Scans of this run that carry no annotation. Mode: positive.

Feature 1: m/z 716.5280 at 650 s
351.241	9
366.249	8
380.265	11
389.272	13
409.291	13
424.297	10
438.312	13
438.813	9
447.318	10
453.316	11
467.334	9
482.340	19
505.358	11
525.377	10
563.416	7
667.491	13
667.824	29
668.163	21
668.499	13
668.825	8
709.506	9
716.529	999

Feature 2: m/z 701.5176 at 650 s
117.098	23
158.972	17
175.140	16
226.963	15
233.191	18
389.273	19
400.279	16
409.290	17
433.301	23
460.323	25
467.336	23
496.863	26
612.438	21
665.485	19
666.493	16
671.477	16
680.508	17
682.165	32
682.837	25
685.755	17
697.868	15
701.516	999

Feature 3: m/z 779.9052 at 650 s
117.097	23
133.092	21
175.141	28
373.261	22
389.273	26
402.779	19
438.315	29
447.317	32
468.325	24
468.824	23
533.385	21
667.483	56
667.823	36
668.155	37
702.505	27
716.864	33
730.866	42
731.206	44
731.537	51
731.866	37
732.223	33
779.904	999

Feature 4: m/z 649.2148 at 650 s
87.048	251
115.086	96
117.096	122
166.139	79
173.111	94
185.129	78
244.175	78
338.227	79
381.256	79
388.269	87
388.779	113
403.785	121
496.352	112
504.883	78
509.019	86
576.940	88
591.415	117
593.120	93
614.817	95
620.330	100
642.458	88
649.214	999

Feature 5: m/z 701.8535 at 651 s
117.095	18
313.220	13
372.255	11
380.270	12
389.268	10
403.279	12
408.280	11
431.306	23
431.803	18
439.309	10
447.322	21
460.330	11
467.334	27
489.855	13
491.345	14
505.364	13
525.880	14
607.434	15
665.483	15
679.501	12
682.835	11
701.853	999

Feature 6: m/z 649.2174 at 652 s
117.095	75
124.091	58
166.134	59
294.960	58
375.219	90
379.254	59
432.291	68
447.312	69
452.334	59
461.321	75
498.851	78
505.369	66
518.367	57
526.348	65
598.945	56
605.150	70
620.133	59
620.459	87
622.434	59
637.449	62
649.218	999

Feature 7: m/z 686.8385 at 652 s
166.095	29
175.144	58
233.186	27
351.242	27
371.259	32
409.794	29
438.309	38
466.823	24
467.333	28
496.369	65
496.860	31
497.365	40
505.366	30
554.404	35
667.493	201
667.828	182
668.163	89
668.501	35
679.491	39
679.511	36
683.163	54
686.841	999

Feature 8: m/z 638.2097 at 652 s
99.095	121
163.007	151
173.108	90
226.966	106
258.946	94
342.280	95
380.265	101
389.760	97
395.265	120
402.285	120
410.283	103
432.291	123
446.346	94
454.307	145
519.382	116
520.857	94
542.400	92
569.394	93
574.408	98
594.477	118
634.693	104
638.204	999

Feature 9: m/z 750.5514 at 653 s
395.769	28
416.272	25
417.294	51
446.312	25
467.335	46
468.341	29
533.869	31
621.447	26
697.192	25
701.511	76
701.851	133
702.180	99
702.521	67
702.854	75
707.779	36
719.008	28
730.858	88
731.205	29
731.541	25
746.874	33
748.178	28
750.550	999

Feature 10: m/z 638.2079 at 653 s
164.011	78
175.044	71
226.964	100
230.998	71
255.168	99
258.837	89
321.714	75
333.004	86
336.219	70
343.230	88
360.248	89
412.274	73
431.807	79
438.255	82
453.306	73
505.356	71
518.373	86
531.371	88
591.924	71
622.203	75
634.439	84
638.209	999

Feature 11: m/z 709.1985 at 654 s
117.100	171
380.268	227
389.269	179
409.793	213
415.293	180
416.284	192
424.292	341
433.301	179
438.306	176
477.339	196
533.349	197
540.385	183
540.878	215
667.492	193
667.822	363
686.504	245
686.840	642
687.178	606
687.511	501
687.837	202
706.838	213
707.509	999

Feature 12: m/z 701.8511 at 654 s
99.086	7
117.096	11
313.212	9
331.228	7
344.238	8
375.255	8
402.275	9
409.286	9
431.300	12
447.318	12
460.327	9
467.333	13
489.346	8
491.347	11
496.357	13
505.365	12
547.393	10
549.392	9
607.437	9
665.486	9
679.498	15
701.851	999

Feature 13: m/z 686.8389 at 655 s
99.085	15
117.098	15
186.132	15
233.187	14
380.270	14
409.286	38
409.793	15
438.310	20
447.315	22
448.321	17
467.331	17
467.842	19
496.353	19
505.362	15
554.397	17
584.426	15
621.448	27
667.491	32
667.829	22
668.159	19
679.497	31
686.840	999

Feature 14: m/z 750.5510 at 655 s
402.284	22
409.292	24
424.299	18
429.305	17
431.295	17
438.311	34
446.304	17
475.829	24
496.359	21
496.860	31
533.466	20
540.376	25
621.454	20
687.174	19
701.513	93
701.847	133
702.187	58
702.525	55
702.852	17
703.190	20
731.253	19
750.552	999

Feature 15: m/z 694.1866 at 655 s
115.081	364
117.097	581
175.141	384
186.133	390
344.234	557
344.739	494
373.762	355
380.264	358
389.273	423
402.281	429
402.786	355
431.305	999
433.301	464
438.313	509
447.321	449
460.325	477
467.331	518
467.837	730
489.843	481
547.389	538
563.406	394
668.164	399

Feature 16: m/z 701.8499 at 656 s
117.098	7
179.125	7
186.134	7
313.211	7
335.727	7
373.255	9
375.255	7
380.267	8
389.269	9
409.289	14
431.303	8
433.303	11
438.312	8
447.313	15
489.345	9
491.341	7
496.353	7
518.371	9
607.433	8
621.454	12
679.497	15
701.851	999

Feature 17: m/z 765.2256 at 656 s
244.177	15
322.217	17
381.256	19
402.283	13
409.298	15
409.795	14
439.308	16
447.319	14
449.295	22
459.315	15
495.851	16
496.353	17
565.387	16
686.836	14
701.519	23
701.850	21
716.200	20
716.522	22
716.869	27
717.189	15
760.629	14
765.226	999

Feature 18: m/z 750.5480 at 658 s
351.739	12
371.257	11
388.260	13
389.270	11
417.292	13
431.295	10
438.803	12
446.296	10
447.308	18
475.331	19
496.860	12
504.352	11
504.851	13
563.407	12
679.486	12
686.838	15
701.514	27
701.847	38
702.180	39
702.523	25
702.842	19
750.549	999

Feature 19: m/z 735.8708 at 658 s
361.242	20
389.267	23
395.773	19
409.290	22
424.295	30
424.799	21
429.302	25
438.806	22
467.322	33
482.844	23
505.351	23
621.445	31
667.492	22
686.845	105
687.171	151
687.503	160
687.837	46
688.174	51
716.181	34
716.523	35
719.031	21
735.873	999

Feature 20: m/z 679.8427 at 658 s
175.143	328
186.131	432
233.186	324
351.242	450
380.266	667
389.272	470
400.280	322
409.288	999
409.787	299
437.799	311
438.309	772
438.812	469
447.315	856
467.332	883
467.829	402
496.351	681
496.852	385
505.364	714
525.373	422
554.403	358
554.900	328
621.442	371

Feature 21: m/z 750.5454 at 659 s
117.095	20
343.239	13
417.290	14
424.794	16
446.306	17
467.838	13
475.322	15
504.355	12
505.360	21
533.368	17
561.397	13
562.401	12
603.423	12
621.444	18
686.830	12
687.168	12
687.501	13
701.506	28
701.842	32
702.185	32
702.514	16
750.546	999

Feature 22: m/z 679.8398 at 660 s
117.096	374
313.215	312
351.241	653
371.257	353
380.263	752
389.273	749
409.288	637
409.785	381
438.311	730
438.807	748
447.315	542
448.316	291
467.331	999
467.832	668
496.355	486
496.858	372
505.362	582
525.378	483
545.385	319
554.398	554
583.419	293
612.437	322

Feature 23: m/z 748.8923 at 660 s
157.128	269
313.214	255
380.259	389
388.265	262
409.290	415
446.306	301
447.314	275
475.323	361
475.830	256
504.351	565
504.849	278
505.360	304
562.388	247
591.419	273
679.491	258
701.507	689
701.846	872
702.173	999
702.521	397
702.845	256
737.540	309
745.532	260

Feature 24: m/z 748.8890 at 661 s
186.132	373
388.272	371
389.270	351
405.267	316
409.281	454
424.283	402
447.312	446
467.336	432
467.833	342
475.826	345
504.350	476
504.852	421
562.397	347
563.400	432
621.446	360
637.445	316
687.176	342
701.513	999
701.842	975
702.180	529
702.512	452
737.541	345

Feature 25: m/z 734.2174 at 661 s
117.096	129
186.128	95
215.156	106
313.211	92
351.243	110
389.268	85
447.312	133
453.312	133
460.322	92
467.333	128
489.343	88
505.352	94
511.864	112
525.879	97
569.408	95
598.417	80
679.491	97
686.834	938
687.164	999
687.501	759
687.840	337
688.165	225

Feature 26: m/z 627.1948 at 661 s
90.983	247
157.035	111
193.017	110
196.990	145
221.020	115
280.021	129
321.208	145
331.197	111
352.088	110
364.233	146
367.228	115
368.254	129
429.966	129
438.804	111
458.327	155
461.316	115
461.794	129
519.364	120
554.391	115
583.955	113
624.410	252
627.196	999

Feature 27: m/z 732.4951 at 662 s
172.117	100
395.268	114
402.282	100
409.280	109
424.288	93
424.797	104
438.307	157
453.311	99
482.341	94
482.837	118
505.358	136
511.354	107
525.373	108
569.406	100
651.481	95
686.836	999
687.168	663
687.504	583
687.834	253
688.172	166
709.500	115
730.872	158

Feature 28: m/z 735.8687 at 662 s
186.136	11
366.250	13
380.263	14
389.270	13
395.270	16
409.281	11
424.288	18
467.333	13
477.329	13
482.336	19
496.356	15
496.857	12
511.364	13
512.367	11
686.831	51
687.166	71
687.504	57
687.829	21
688.169	19
733.272	13
733.512	14
735.870	999

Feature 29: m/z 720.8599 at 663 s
115.080	34
117.101	44
373.248	51
380.253	36
380.262	31
402.781	37
410.296	33
429.300	37
431.302	34
432.300	41
447.315	39
474.340	44
489.353	36
497.370	32
547.396	31
563.406	32
701.510	41
701.847	48
702.177	51
702.509	31
710.053	31
720.860	999

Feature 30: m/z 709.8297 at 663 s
371.232	50
373.251	72
380.265	55
489.347	50
525.872	46
674.496	55
686.834	816
687.169	999
687.505	725
687.672	50
687.837	243
688.169	173
688.526	49
696.484	57
706.180	130
706.513	115
706.844	222
707.183	84
707.745	77
708.002	55
708.187	49
708.249	82

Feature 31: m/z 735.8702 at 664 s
361.239	10
389.269	12
395.273	10
395.769	11
409.289	14
419.283	10
424.289	15
431.293	9
438.311	11
447.316	9
453.316	13
482.335	26
482.836	10
511.362	14
511.857	11
686.832	30
687.170	29
687.506	34
687.838	13
733.272	13
733.520	11
735.870	999

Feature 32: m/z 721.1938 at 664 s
99.088	18
389.268	20
402.273	17
402.785	20
409.787	32
429.298	16
431.298	17
433.292	30
460.322	35
467.340	25
496.856	18
525.378	17
548.388	17
554.890	17
621.449	25
625.440	17
679.485	21
701.506	21
701.845	38
702.185	24
718.811	17
721.193	999

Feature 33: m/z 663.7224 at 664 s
158.972	85
166.099	65
230.165	67
255.065	71
285.192	72
401.954	72
409.414	104
438.296	85
467.331	72
482.847	65
496.347	76
503.343	78
504.352	78
505.354	82
511.366	77
580.405	75
584.406	77
595.371	105
599.419	77
643.805	67
660.043	66
663.722	999

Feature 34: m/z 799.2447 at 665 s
117.097	61
245.171	37
345.724	38
347.217	41
373.761	73
374.743	43
403.271	47
431.300	49
439.311	38
519.358	42
519.847	49
687.171	184
687.829	53
705.511	40
725.502	47
735.879	77
750.209	50
750.551	189
750.874	73
751.549	77
796.583	42
799.245	999

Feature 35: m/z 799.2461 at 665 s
356.992	53
447.323	41
461.306	42
519.352	74
562.398	42
574.421	40
684.355	36
686.839	106
687.162	73
687.505	47
688.506	39
702.193	36
735.544	43
738.568	43
750.208	74
750.539	38
750.884	41
751.199	52
751.550	56
796.435	36
797.562	37
799.245	999

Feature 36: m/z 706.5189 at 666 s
379.758	36
380.259	33
387.256	32
389.266	36
409.280	35
438.803	36
447.316	36
467.330	38
526.365	33
545.392	42
563.386	36
674.990	34
679.495	39
686.833	366
687.167	155
687.506	120
687.832	72
688.040	32
702.840	33
703.518	33
704.830	39
706.515	999

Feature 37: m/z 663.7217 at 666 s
90.980	69
144.085	103
158.974	112
197.124	113
317.188	57
337.238	56
367.252	83
382.253	62
425.207	66
437.260	84
467.335	84
482.350	63
496.299	65
497.349	63
505.361	57
511.368	63
521.356	113
554.904	58
577.393	92
648.748	62
649.431	77
663.722	999

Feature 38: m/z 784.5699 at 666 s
245.177	24
410.278	29
439.302	36
468.334	25
526.374	39
554.893	28
686.830	25
687.177	32
695.484	25
700.998	34
721.188	52
721.850	44
735.453	25
735.531	78
735.869	134
736.207	79
736.539	56
736.873	37
737.212	44
766.304	29
782.551	27
784.571	999

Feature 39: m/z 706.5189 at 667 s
186.134	32
380.266	51
380.778	26
389.278	48
438.306	38
447.317	42
467.335	35
467.836	48
468.329	38
496.364	26
554.399	38
563.404	51
621.451	48
674.982	27
679.503	30
686.481	26
686.832	131
687.171	102
687.505	92
687.837	64
703.492	25
706.520	999

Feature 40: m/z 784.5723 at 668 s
175.140	44
381.247	52
402.290	43
402.764	32
410.779	54
468.323	38
526.355	40
533.373	37
563.403	45
584.411	31
687.166	68
687.492	38
720.868	46
721.198	79
721.858	42
735.531	81
735.873	150
736.208	115
736.542	98
736.885	43
737.213	33
784.571	999

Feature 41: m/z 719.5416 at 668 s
215.156	691
255.169	555
344.230	623
351.245	525
373.252	887
380.266	713
389.272	553
402.778	512
431.304	882
431.804	550
438.307	901
460.320	572
467.335	787
489.342	999
505.359	740
518.869	629
526.376	476
547.891	607
607.426	485
665.486	474
716.517	512
716.857	901

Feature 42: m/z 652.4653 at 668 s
117.103	100
145.087	94
173.115	104
277.195	91
299.130	106
315.209	111
358.892	91
380.755	94
409.299	101
416.951	85
417.276	95
418.292	139
438.315	140
453.321	146
467.310	85
475.332	86
576.845	90
639.717	101
642.443	104
649.742	95
649.954	102
652.464	999

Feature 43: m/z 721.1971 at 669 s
117.097	26
313.214	9
375.256	19
380.268	15
389.268	15
402.280	19
409.288	13
431.299	14
433.301	11
438.308	14
447.313	13
460.328	9
467.334	11
489.346	15
491.346	11
496.860	16
505.359	11
518.368	12
525.375	14
549.386	12
563.407	11
721.198	999

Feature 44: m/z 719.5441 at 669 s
179.125	662
186.132	572
351.244	496
375.253	431
402.780	438
409.287	851
409.785	415
431.300	718
433.302	510
447.312	542
460.323	690
460.830	565
467.334	999
489.348	755
496.358	436
505.356	505
518.368	535
525.380	593
545.409	431
554.404	503
563.408	498
607.437	544

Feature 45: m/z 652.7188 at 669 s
177.122	109
179.008	71
221.144	59
296.178	60
315.718	59
377.237	63
402.290	61
407.278	60
447.289	76
453.315	91
453.823	76
460.319	71
482.334	84
489.340	66
502.855	65
570.390	74
578.404	76
623.133	59
644.458	65
649.226	62
649.508	61
652.718	999

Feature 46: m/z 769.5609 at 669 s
157.128	32
380.273	34
406.264	34
417.284	42
424.306	29
438.307	39
447.307	39
467.325	34
504.358	29
504.860	34
562.404	37
706.248	41
716.428	31
720.862	170
721.196	263
721.529	226
721.868	166
722.207	73
733.774	31
765.575	39
766.280	34
769.563	999

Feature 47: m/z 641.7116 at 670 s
99.085	105
106.069	99
163.005	124
235.041	101
345.718	94
373.243	172
391.931	95
410.276	120
437.209	108
453.830	90
497.342	213
504.833	113
508.044	99
540.389	88
541.365	107
555.876	104
560.100	96
562.419	92
570.513	92
611.948	94
614.114	109
641.710	999

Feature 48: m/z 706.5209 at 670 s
117.097	12
175.144	10
351.242	11
380.265	16
389.272	21
409.289	17
409.788	12
438.310	19
438.808	11
447.319	18
467.329	31
467.831	12
495.345	11
496.858	10
525.379	13
525.873	11
621.452	14
679.491	15
686.828	10
687.171	9
689.242	12
706.521	999

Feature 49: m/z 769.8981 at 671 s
117.099	20
175.138	37
313.214	20
380.262	23
417.290	24
438.305	22
447.318	20
475.327	39
482.838	21
504.350	22
533.377	20
540.382	20
562.394	28
562.893	22
591.408	34
593.422	25
720.860	94
721.191	139
721.536	89
721.859	89
722.206	24
769.897	999

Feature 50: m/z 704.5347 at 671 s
331.224	653
380.266	794
380.771	469
389.270	549
409.288	536
409.792	608
438.308	664
438.810	512
447.315	757
467.330	999
467.830	398
496.360	543
496.854	495
497.348	426
505.365	592
525.375	781
554.398	461
563.404	599
621.451	493
679.495	638
701.510	420
701.843	480

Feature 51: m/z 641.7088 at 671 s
90.982	90
177.077	90
177.119	92
298.990	111
327.240	111
342.741	97
366.766	90
367.257	191
373.252	115
384.344	104
387.261	100
417.784	96
431.300	104
468.806	94
470.005	97
490.379	105
497.847	97
527.367	97
540.373	90
548.381	139
584.921	142
641.708	999

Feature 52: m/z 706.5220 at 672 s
117.097	14
157.111	8
342.236	11
371.257	11
380.264	13
389.270	22
409.287	22
409.786	12
438.312	12
438.810	13
447.317	22
467.331	16
467.835	11
496.358	14
505.363	15
506.366	10
524.362	10
525.382	9
525.883	9
563.410	13
679.499	18
706.522	999

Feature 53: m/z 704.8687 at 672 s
117.097	529
157.111	427
186.134	634
351.247	382
380.264	747
389.271	673
409.291	735
409.790	759
438.308	999
438.813	443
447.314	961
467.335	543
496.356	459
496.857	479
505.363	659
525.881	447
554.400	619
563.406	459
583.423	491
621.452	519
679.495	753
702.179	507

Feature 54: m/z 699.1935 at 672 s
117.099	999
175.148	380
313.214	388
331.230	342
342.232	687
380.267	535
389.269	426
390.275	409
409.288	727
409.795	332
429.311	602
438.308	773
438.809	340
447.316	817
467.332	851
467.834	444
496.358	745
497.358	306
505.360	376
525.379	564
554.900	464
621.453	314

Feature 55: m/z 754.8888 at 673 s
157.113	31
351.732	43
380.269	32
467.320	37
505.366	36
511.360	75
535.367	31
554.410	47
563.422	31
569.408	39
593.413	33
621.458	34
669.992	36
683.043	30
706.187	244
706.523	252
706.857	246
707.190	103
707.515	46
711.001	31
717.728	31
754.887	999

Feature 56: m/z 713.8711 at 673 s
179.121	229
197.121	224
351.258	229
373.257	305
389.266	250
402.788	275
409.290	350
438.309	628
460.322	250
467.336	248
489.342	231
496.361	232
496.860	254
518.371	330
583.426	275
621.444	282
700.741	245
710.990	279
711.257	350
711.511	999
711.782	408
711.847	261

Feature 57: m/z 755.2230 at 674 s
337.233	33
395.263	28
409.287	25
424.812	32
433.293	25
438.308	36
453.827	29
467.832	28
482.345	35
554.893	29
569.402	24
687.175	25
705.975	31
706.184	212
706.523	207
706.857	245
707.191	93
707.531	46
728.200	24
735.533	38
735.868	55
755.222	999

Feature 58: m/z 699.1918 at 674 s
175.140	624
186.131	413
233.186	387
273.702	405
331.230	438
342.234	484
380.266	559
389.268	999
409.286	675
409.789	537
438.312	786
438.812	606
447.317	527
466.322	379
467.334	381
487.343	537
496.357	624
496.867	519
505.360	442
525.380	488
525.875	430
554.394	699

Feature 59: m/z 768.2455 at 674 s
117.095	253
313.212	248
380.269	282
405.270	248
438.300	335
446.308	276
447.316	237
475.327	278
482.333	235
525.374	276
533.379	310
533.871	233
547.393	267
562.395	287
591.944	257
720.863	757
721.194	800
721.531	472
721.861	999
722.200	267
737.528	248
764.880	260

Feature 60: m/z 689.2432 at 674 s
108.094	108
254.172	86
305.172	85
359.244	115
396.768	107
410.283	142
438.304	94
447.322	133
628.432	92
650.458	126
652.974	88
653.729	92
668.861	85
684.598	99
685.735	95
686.227	142
686.499	85
686.836	427
686.938	98
687.172	999
687.506	735
689.245	758

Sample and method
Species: Mus musculus
Mass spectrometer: maXis
Study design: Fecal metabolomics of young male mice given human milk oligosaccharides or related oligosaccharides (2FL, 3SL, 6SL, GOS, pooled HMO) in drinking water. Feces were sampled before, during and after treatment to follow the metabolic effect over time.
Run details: treatment: 2FL in drinking water; material: feces; treatment stage: Pre-treatment; time: d1 before treatment; method: C18 reverse phase, positive ESI LC-MS/MS
Accession: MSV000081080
